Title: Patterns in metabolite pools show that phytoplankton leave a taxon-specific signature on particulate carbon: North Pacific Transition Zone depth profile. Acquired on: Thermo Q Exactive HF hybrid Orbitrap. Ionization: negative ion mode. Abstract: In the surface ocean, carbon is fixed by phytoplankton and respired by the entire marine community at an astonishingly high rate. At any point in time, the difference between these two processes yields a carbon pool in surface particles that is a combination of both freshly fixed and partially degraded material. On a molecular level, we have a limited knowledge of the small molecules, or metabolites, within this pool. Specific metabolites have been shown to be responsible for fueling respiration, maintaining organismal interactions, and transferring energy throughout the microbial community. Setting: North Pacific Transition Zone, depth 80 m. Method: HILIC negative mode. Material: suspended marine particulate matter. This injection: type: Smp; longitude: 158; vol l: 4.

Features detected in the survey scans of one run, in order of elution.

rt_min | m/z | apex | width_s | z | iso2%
9.81 | 136.051 | 1.5e5 | 5 | - | -
9.81 | 171.067 | 1.4e5 | 12 | - | -
9.81 | 107.024 | 1.3e5 | 15 | - | -
9.81 | 133.051 | 1.3e5 | 38 | - | -
9.81 | 93.008 | 1.3e5 | 14 | - | -
9.81 | 122.035 | 1.1e5 | 27 | - | -
9.81 | 65.997 | 1.0e5 | 23 | - | -
9.81 | 82.040 | 8.3e4 | 10 | - | -
9.81 | 111.019 | 6.9e4 | 18 | - | -
9.81 | 286.913 | 6.2e4 | 9 | - | -
9.81 | 213.089 | 5.1e4 | 7 | - | -
9.82 | 157.051 | 1.8e5 | 6 | - | -
9.82 | 150.067 | 1.1e5 | 15 | - | -
9.82 | 90.009 | 9.7e4 | 18 | - | -
9.82 | 146.072 | 6.8e4 | 15 | - | -
9.84 | 259.937 | 3.7e4 | 6 | - | -
9.85 | 143.034 | 6.8e4 | 32 | - | -
9.85 | 152.947 | 5.3e4 | 7 | - | -
9.87 | 89.969 | 1.5e5 | 11 | - | -
9.88 | 417.181 | 4.3e4 | 37 | - | -
9.90 | 188.880 | 1.4e5 | 54 | - | -
9.90 | 170.833 | 4.8e4 | 8 | - | -
9.92 | 117.018 | 5.5e4 | 29 | - | -
9.92 | 129.055 | 5.1e4 | 10 | - | -
9.93 | 60.870 | 2.1e5 | 7 | - | -
9.93 | 226.054 | 3.9e4 | 16 | - | -
9.93 | 157.015 | 2.8e4 | 10 | - | -
9.95 | 144.056 | 7.7e4 | 7 | - | -
9.95 | 198.078 | 6.4e4 | 14 | - | -
9.95 | 60.974 | 4.8e4 | 20 | - | -
9.96 | 152.995 | 1.1e5 | 10 | - | -
9.98 | 60.983 | 2.4e5 | 6 | - | -
9.98 | 97.215 | 3.3e4 | 8 | - | -
9.99 | 341.978 | 9.9e4 | 46 | - | -
9.99 | 116.024 | 4.8e4 | 11 | - | -
9.99 | 110.024 | 4.1e4 | 9 | - | -
9.99 | 189.880 | 3.5e4 | 7 | - | -
10.01 | 96.951 | 6.1e4 | 31 | - | -
10.01 | 81.045 | 3.9e4 | 13 | - | -
10.04 | 175.062 | 6.3e4 | 12 | - | -
10.04 | 137.035 | 4.4e4 | 19 | - | -
10.04 | 210.932 | 2.8e4 | 7 | - | -
10.07 | 101.035 | 3.8e4 | 7 | - | -
10.07 | 96.008 | 3.6e4 | 7 | - | -
10.08 | 60.983 | 2.7e5 | 8 | - | -
10.08 | 168.916 | 1.4e5 | 60 | - | -
10.08 | 100.970 | 1.2e5 | 46 | - | -
10.08 | 154.993 | 5.5e4 | 4 | - | -
10.08 | 61.010 | 4.4e4 | 13 | - | -
10.08 | 212.940 | 3.9e4 | 8 | - | -
10.08 | 187.061 | 3.8e4 | 16 | - | -
10.10 | 136.880 | 7.6e4 | 53 | - | -
10.10 | 127.050 | 4.0e4 | 15 | - | -
10.11 | 60.870 | 1.1e5 | 7 | - | -
10.13 | 89.969 | 3.5e5 | 11 | - | -
10.13 | 152.947 | 3.0e4 | 6 | - | -
10.15 | 192.806 | 2.2e5 | 89 | - | -
10.15 | 169.917 | 3.8e4 | 25 | - | -
10.15 | 289.070 | 3.5e4 | 5 | - | -
10.15 | 319.242 | 3.3e4 | 8 | - | -
10.16 | 98.973 | 2.6e5 | 85 | - | -
10.16 | 187.097 | 1.5e5 | 10 | - | -
10.16 | 170.996 | 1.4e5 | 34 | - | -
10.16 | 116.917 | 6.4e4 | 46 | - | -
10.18 | 143.034 | 4.4e4 | 16 | - | -
10.18 | 222.815 | 2.3e4 | 8 | - | -
10.19 | 61.036 | 6.6e4 | 9 | - | -
10.19 | 115.920 | 6.4e4 | 46 | - | -
10.19 | 200.932 | 3.5e4 | 6 | - | -
10.19 | 516.992 | 3.4e4 | 8 | - | -
10.19 | 212.948 | 3.3e4 | 7 | - | -
10.19 | 119.034 | 3.0e4 | 18 | - | -
10.19 | 162.893 | 2.9e4 | 17 | - | -
10.21 | 155.001 | 3.7e5 | 14 | - | -
10.22 | 162.842 | 3.1e4 | 9 | - | -
10.22 | 95.979 | 3.1e4 | 11 | - | -
10.22 | 60.975 | 2.3e4 | 12 | - | -
10.24 | 60.983 | 1.7e5 | 7 | - | -
10.24 | 60.870 | 8.8e4 | 18 | - | -
10.24 | 434.492 | 3.0e4 | 6 | - | -
10.24 | 123.055 | 2.2e4 | 6 | - | -
10.25 | 61.009 | 2.8e4 | 13 | - | -
10.27 | 96.723 | 3.1e4 | 16 | - | -
10.27 | 95.985 | 2.8e4 | 27 | - | -
10.28 | 227.532 | 5.3e4 | 31 | - | -
10.28 | 79.956 | 3.8e4 | 13 | - | -
10.28 | 96.987 | 3.8e4 | 51 | - | -
10.30 | 244.083 | 3.7e4 | 11 | - | -
10.30 | 300.985 | 3.4e4 | 8 | - | -
10.30 | 128.932 | 2.9e4 | 51 | - | -
10.31 | 341.978 | 9.1e4 | 11 | - | -
10.31 | 339.981 | 8.3e4 | 11 | - | -
10.31 | 181.071 | 4.9e4 | 11 | - | -
10.31 | 227.529 | 4.9e4 | 8 | - | -
10.31 | 101.035 | 2.6e4 | 7 | - | -
10.33 | 217.048 | 3.1e5 | 25 | 1 | 43
10.33 | 82.971 | 1.2e5 | 74 | - | -
10.33 | 250.050 | 8.6e4 | 21 | - | -
10.33 | 306.001 | 4.9e4 | 13 | - | -
10.33 | 189.880 | 3.7e4 | 24 | - | -
